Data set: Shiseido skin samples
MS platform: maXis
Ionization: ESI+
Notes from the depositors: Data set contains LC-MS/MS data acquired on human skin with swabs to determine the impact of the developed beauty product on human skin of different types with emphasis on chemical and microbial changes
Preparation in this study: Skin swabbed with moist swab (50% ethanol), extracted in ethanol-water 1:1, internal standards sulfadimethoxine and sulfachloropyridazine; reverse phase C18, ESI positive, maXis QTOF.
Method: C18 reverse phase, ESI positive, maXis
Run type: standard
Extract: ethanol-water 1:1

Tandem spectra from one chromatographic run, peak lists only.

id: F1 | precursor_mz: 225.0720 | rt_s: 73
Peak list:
197.079  100,
139.034  62,
184.967  53,
223.080  46,
158.071  46,
121.028  32,
173.055  31,
157.089  29,
180.077  29,
179.072  25,
189.974  19,
165.030  14,
217.061  10,
198.077  7
END

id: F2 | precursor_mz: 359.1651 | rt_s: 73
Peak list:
157.084  100,
241.056  58,
311.130  37,
195.056  17,
223.045  13,
311.008  12,
177.043  12,
224.056  10,
263.106  10,
227.041  7,
242.058  7,
214.060  6,
137.007  6,
219.049  6
END

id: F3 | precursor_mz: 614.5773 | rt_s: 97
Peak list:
154.075  100,
547.539  32,
548.014  17,
353.346  15,
499.912  14,
534.242  14,
556.557  14,
449.375  13,
584.782  13,
291.016  13,
552.844  13,
174.061  12,
343.798  12,
548.169  12
END

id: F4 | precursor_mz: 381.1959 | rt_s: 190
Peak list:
381.195  100,
267.079  27,
254.143  23,
303.014  19,
215.894  19,
233.062  18,
310.934  18,
318.911  18,
359.232  18,
315.162  17,
334.984  17,
351.197  17,
259.216  17,
210.116  16
END

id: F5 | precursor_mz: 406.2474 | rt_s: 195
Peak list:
237.063  100,
133.087  71,
219.055  67,
177.114  51,
221.137  29,
89.058  23,
191.059  14,
271.065  12,
209.073  12,
308.141  12,
384.737  11,
131.068  11,
87.046  10,
265.172  10
END

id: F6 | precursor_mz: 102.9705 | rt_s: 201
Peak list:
84.960  100,
88.023  65,
97.030  24,
80.074  6
END

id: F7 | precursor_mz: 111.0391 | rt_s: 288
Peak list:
88.023  100,
79.020  37,
97.029  35,
83.938  31,
74.948  20
END

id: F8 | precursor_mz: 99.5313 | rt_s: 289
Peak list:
88.023  100,
97.028  33,
79.016  15,
78.999  12,
80.997  12
END

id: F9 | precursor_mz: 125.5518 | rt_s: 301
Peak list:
105.039  100,
84.962  72,
120.981  52,
109.038  40,
115.005  36
END

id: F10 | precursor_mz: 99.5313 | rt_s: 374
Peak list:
88.025  100,
99.531  71,
97.028  64,
97.530  40,
79.019  38,
90.521  18
END

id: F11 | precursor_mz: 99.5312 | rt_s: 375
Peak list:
97.027  100,
88.023  62,
79.018  30,
81.996  15,
92.889  5
END

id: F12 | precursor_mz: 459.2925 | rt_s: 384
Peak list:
459.288  100,
157.081  33,
315.660  24,
315.164  18,
340.854  15,
456.748  14,
448.524  14,
318.190  13,
296.158  12,
316.161  12,
241.946  10,
300.904  10,
349.153  10,
216.123  10
END

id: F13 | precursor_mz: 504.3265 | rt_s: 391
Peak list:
504.332  100,
133.088  14,
293.870  12,
398.889  12,
389.856  11,
500.977  11,
117.087  10,
437.240  10,
502.328  10,
330.380  9,
158.096  9,
120.073  9,
233.979  8,
369.912  8
END

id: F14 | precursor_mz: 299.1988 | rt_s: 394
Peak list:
299.199  100,
257.046  27,
194.908  26,
281.169  23,
254.911  22,
274.933  22,
294.945  21,
257.078  21,
281.250  21,
249.885  19,
180.146  19,
164.153  18,
119.085  18,
227.880  17
END

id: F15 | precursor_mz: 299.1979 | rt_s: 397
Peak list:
299.197  100,
283.177  18,
290.896  13,
263.907  11,
264.910  10,
183.977  9,
234.888  8,
155.101  8,
181.048  7,
252.905  6,
297.136  4,
75.032  3,
80.065  2,
151.007  2
END

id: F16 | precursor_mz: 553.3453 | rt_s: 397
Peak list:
553.348  100,
492.811  42,
307.843  39,
436.856  37,
208.135  34,
440.747  34,
386.192  33,
133.083  32,
375.879  30,
284.858  30,
314.882  30,
551.331  30,
491.019  29,
343.316  28
END

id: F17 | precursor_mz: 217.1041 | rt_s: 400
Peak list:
217.106  100,
209.072  14,
157.084  9,
174.967  7,
151.029  6,
201.166  5,
156.960  5,
158.087  5,
208.226  3
END

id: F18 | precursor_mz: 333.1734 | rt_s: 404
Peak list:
333.173  100,
315.167  11,
235.104  8,
218.107  8,
311.909  8,
290.920  7,
242.945  6,
292.890  6,
317.199  6,
157.086  6,
189.064  6,
300.900  6,
220.006  5,
327.039  5
END

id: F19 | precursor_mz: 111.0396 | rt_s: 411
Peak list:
88.025  100,
97.030  58,
100.029  45,
74.975  29,
87.005  28,
79.017  27,
92.939  15,
100.116  7,
99.904  4
END

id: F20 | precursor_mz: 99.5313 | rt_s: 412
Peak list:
88.023  100,
97.030  67,
99.532  50,
90.527  35,
79.019  11,
89.640  5
END

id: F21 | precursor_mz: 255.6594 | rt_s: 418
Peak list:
223.050  100,
112.032  85,
244.155  71,
235.148  47,
209.953  38,
253.166  33,
167.022  28,
236.148  27,
254.055  27,
145.958  26,
237.148  24,
201.944  23,
205.036  23,
245.138  23
END

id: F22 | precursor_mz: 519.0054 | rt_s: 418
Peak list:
498.492  100,
205.046  92,
395.476  61,
517.304  60,
517.359  54,
309.172  49,
388.843  46,
499.112  45,
507.490  45,
453.340  41,
498.991  38,
471.299  37,
362.974  36,
233.065  36
END

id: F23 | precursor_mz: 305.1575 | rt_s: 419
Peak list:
305.157  100,
303.182  8,
222.930  4,
263.911  4,
267.183  3,
285.173  3,
287.236  3,
236.913  3,
299.891  3,
280.939  3,
286.176  3,
275.074  2,
291.982  2,
270.853  2
END

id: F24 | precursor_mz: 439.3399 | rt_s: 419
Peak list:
439.338  100,
437.237  9,
273.169  5,
422.027  5,
242.911  4,
248.955  4,
423.220  4,
272.134  4,
341.314  4,
280.895  3,
303.186  3,
410.878  3,
144.075  3,
428.841  3
END

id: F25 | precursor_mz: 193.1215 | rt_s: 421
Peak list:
183.107  100,
181.054  69
END

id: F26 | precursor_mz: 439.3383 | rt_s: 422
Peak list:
439.341  100,
263.238  4,
373.876  3,
437.231  3,
357.243  3,
391.852  3,
437.362  2,
404.226  2,
402.213  2,
419.183  2,
436.768  1,
375.392  1,
325.902  1,
193.209  1
END

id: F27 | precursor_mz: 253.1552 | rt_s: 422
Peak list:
235.943  100,
223.045  94,
235.145  85,
216.944  80,
234.951  75,
186.906  75,
236.287  66,
201.018  39,
144.914  30,
200.905  25,
133.152  16,
146.865  16
END

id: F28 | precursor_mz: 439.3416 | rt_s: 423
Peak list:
439.346  100,
437.232  34,
157.091  34,
349.892  31,
137.136  31,
174.072  30,
399.857  28,
406.378  24,
237.211  22,
155.063  19,
231.209  19,
400.038  16,
436.915  15,
399.372  7
END

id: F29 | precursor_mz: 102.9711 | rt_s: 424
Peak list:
88.024  100,
84.960  42,
97.027  23,
102.969  20
END

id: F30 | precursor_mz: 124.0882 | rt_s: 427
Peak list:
124.086  100,
124.038  22,
124.107  16,
123.091  7
END
